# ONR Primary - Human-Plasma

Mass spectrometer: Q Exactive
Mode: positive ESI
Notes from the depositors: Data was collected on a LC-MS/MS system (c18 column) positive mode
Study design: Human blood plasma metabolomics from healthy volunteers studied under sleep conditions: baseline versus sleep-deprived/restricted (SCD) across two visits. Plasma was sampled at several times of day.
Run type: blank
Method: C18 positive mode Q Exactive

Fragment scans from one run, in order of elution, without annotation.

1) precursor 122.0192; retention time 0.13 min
78.997 ... 23
79.018 ... 15
84.960 ... 84
97.008 ... 246
99.003 ... 18
100.024 ... 12
102.970 ... 15
116.966 ... 20
122.019 ... 999

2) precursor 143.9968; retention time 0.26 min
56.965 ... 33
84.960 ... 999
97.008 ... 112
102.948 ... 29
102.970 ... 276
120.024 ... 280
120.981 ... 115
122.019 ... 340

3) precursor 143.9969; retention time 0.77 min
56.965 ... 34
84.960 ... 999
97.008 ... 127
102.970 ... 242
120.024 ... 364
120.981 ... 115
122.019 ... 333

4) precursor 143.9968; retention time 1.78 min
84.960 ... 999
97.008 ... 184
102.970 ... 250
120.024 ... 426
120.981 ... 123
121.966 ... 41
122.019 ... 435

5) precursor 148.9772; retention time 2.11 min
67.882 ... 90
105.034 ... 999
107.950 ... 103
121.029 ... 217
122.830 ... 109
124.878 ... 109
125.962 ... 116
130.029 ... 143
148.977 ... 245

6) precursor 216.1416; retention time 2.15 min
55.975 ... 20
74.097 ... 45
80.948 ... 36
92.052 ... 70
92.900 ... 65
133.927 ... 387
151.938 ... 999
157.026 ... 113
169.949 ... 57
174.954 ... 35
176.147 ... 69
216.142 ... 728

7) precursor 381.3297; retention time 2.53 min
127.163 ... 69
129.048 ... 99
145.043 ... 253
340.756 ... 71
354.922 ... 75
363.320 ... 73
381.329 ... 999

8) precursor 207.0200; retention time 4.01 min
115.964 ... 999
116.972 ... 56
133.975 ... 355
156.991 ... 40
165.991 ... 61
184.001 ... 119

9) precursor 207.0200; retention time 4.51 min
115.964 ... 999
116.972 ... 57
133.975 ... 398
156.991 ... 47
165.991 ... 65
184.001 ... 101

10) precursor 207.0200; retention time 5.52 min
115.964 ... 999
116.972 ... 52
133.975 ... 373
156.990 ... 39
165.991 ... 72
184.001 ... 103

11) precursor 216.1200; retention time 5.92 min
80.948 ... 61
92.900 ... 45
133.930 ... 363
134.072 ... 23
151.940 ... 999
152.938 ... 38
169.951 ... 124
174.956 ... 92
175.098 ... 35

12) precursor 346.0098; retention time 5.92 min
70.065 ... 121
90.043 ... 51
90.948 ... 85
90.977 ... 58
93.996 ... 47
99.948 ... 60
112.099 ... 999
116.951 ... 70
132.946 ... 83
157.006 ... 108
174.009 ... 57
196.206 ... 51
229.999 ... 65
243.008 ... 82
302.018 ... 418

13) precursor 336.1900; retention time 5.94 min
124.087 ... 105
213.113 ... 352
218.869 ... 199
230.139 ... 34
248.136 ... 32
254.141 ... 37
290.875 ... 40
295.167 ... 34
336.193 ... 999

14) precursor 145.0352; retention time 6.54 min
62.929 ... 76
84.960 ... 158
97.008 ... 100
102.970 ... 42
103.955 ... 30
104.009 ... 25
121.966 ... 380
122.019 ... 999

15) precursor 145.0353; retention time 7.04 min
84.960 ... 308
97.008 ... 115
102.970 ... 82
121.966 ... 83
122.019 ... 999

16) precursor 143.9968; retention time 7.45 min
56.965 ... 31
84.960 ... 999
97.008 ... 96
102.970 ... 209
120.024 ... 284
120.981 ... 125
122.019 ... 318

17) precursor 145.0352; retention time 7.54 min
84.960 ... 292
97.008 ... 103
102.970 ... 82
120.981 ... 32
121.966 ... 51
122.019 ... 999

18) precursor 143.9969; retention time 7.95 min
56.965 ... 30
78.997 ... 36
84.960 ... 999
97.008 ... 102
102.970 ... 234
120.024 ... 332
120.981 ... 113
122.019 ... 313

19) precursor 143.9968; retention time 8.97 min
78.997 ... 20
84.960 ... 999
97.008 ... 120
102.970 ... 246
120.024 ... 362
120.981 ... 141
122.019 ... 350

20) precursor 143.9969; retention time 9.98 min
56.965 ... 28
60.958 ... 26
78.997 ... 20
79.018 ... 37
84.960 ... 999
88.023 ... 58
97.008 ... 231
102.013 ... 33
102.970 ... 250
120.024 ... 549
120.981 ... 138
121.966 ... 105
122.019 ... 837

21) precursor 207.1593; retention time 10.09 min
80.948 ... 24
84.960 ... 999
102.970 ... 280
120.981 ... 109
124.087 ... 26
125.986 ... 123
134.058 ... 22
143.997 ... 421
148.086 ... 39
149.060 ... 23
162.007 ... 35
165.113 ... 48

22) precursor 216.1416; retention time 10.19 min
76.997 ... 22
92.052 ... 142
92.900 ... 50
133.927 ... 392
143.190 ... 22
151.938 ... 999
157.027 ... 34
169.949 ... 49
174.955 ... 27
176.147 ... 132
216.141 ... 729

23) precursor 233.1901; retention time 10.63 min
60.956 ... 48
86.918 ... 52
150.935 ... 456
168.946 ... 999
233.190 ... 295

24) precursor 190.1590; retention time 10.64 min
148.086 ... 61
149.023 ... 999
164.154 ... 51
173.082 ... 55
190.159 ... 772

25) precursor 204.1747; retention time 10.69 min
72.937 ... 89
90.948 ... 31
113.964 ... 999
131.974 ... 422
154.990 ... 83
204.175 ... 192

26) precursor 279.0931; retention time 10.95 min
51.921 ... 58
101.906 ... 66
149.024 ... 267
168.218 ... 67
200.995 ... 74
219.056 ... 341
279.093 ... 999

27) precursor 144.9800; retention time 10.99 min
62.929 ... 172
103.956 ... 106
120.965 ... 53
121.966 ... 999
144.983 ... 25

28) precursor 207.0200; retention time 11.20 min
115.964 ... 999
116.972 ... 42
133.975 ... 380
156.991 ... 46
165.991 ... 75
184.001 ... 124

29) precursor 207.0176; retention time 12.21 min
115.964 ... 999
116.972 ... 51
133.975 ... 375
156.991 ... 42
165.991 ... 66
184.002 ... 122

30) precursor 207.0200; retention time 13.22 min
115.964 ... 999
116.972 ... 50
133.975 ... 398
156.991 ... 47
165.991 ... 74
184.002 ... 125

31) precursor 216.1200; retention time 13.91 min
80.948 ... 116
133.929 ... 351
134.071 ... 44
151.940 ... 999
152.939 ... 20
169.951 ... 109
174.956 ... 95
175.098 ... 22

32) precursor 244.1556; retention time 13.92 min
58.969 ... 56
126.081 ... 77
161.082 ... 75
184.889 ... 90
244.157 ... 999

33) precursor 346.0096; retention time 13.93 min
55.966 ... 44
58.065 ... 42
66.094 ... 48
70.065 ... 254
71.930 ... 69
112.099 ... 999
114.935 ... 61
243.005 ... 82
302.018 ... 301

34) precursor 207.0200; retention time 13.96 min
113.964 ... 24
115.964 ... 999
116.972 ... 50
133.975 ... 377
156.991 ... 42
165.113 ... 30
165.991 ... 67
184.001 ... 114

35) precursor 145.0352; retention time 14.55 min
62.929 ... 78
84.960 ... 137
97.008 ... 84
102.970 ... 27
103.955 ... 35
104.008 ... 22
121.966 ... 354
122.019 ... 999
145.035 ... 21

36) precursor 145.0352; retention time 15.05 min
84.960 ... 288
97.008 ... 104
102.970 ... 40
120.981 ... 46
121.966 ... 74
122.019 ... 999

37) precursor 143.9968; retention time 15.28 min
84.960 ... 999
97.008 ... 105
102.970 ... 262
120.024 ... 304
120.981 ... 119
121.966 ... 30
122.019 ... 347

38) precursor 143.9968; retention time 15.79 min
56.965 ... 23
78.997 ... 27
84.960 ... 999
97.008 ... 90
102.970 ... 249
120.024 ... 309
120.981 ... 120
122.019 ... 331
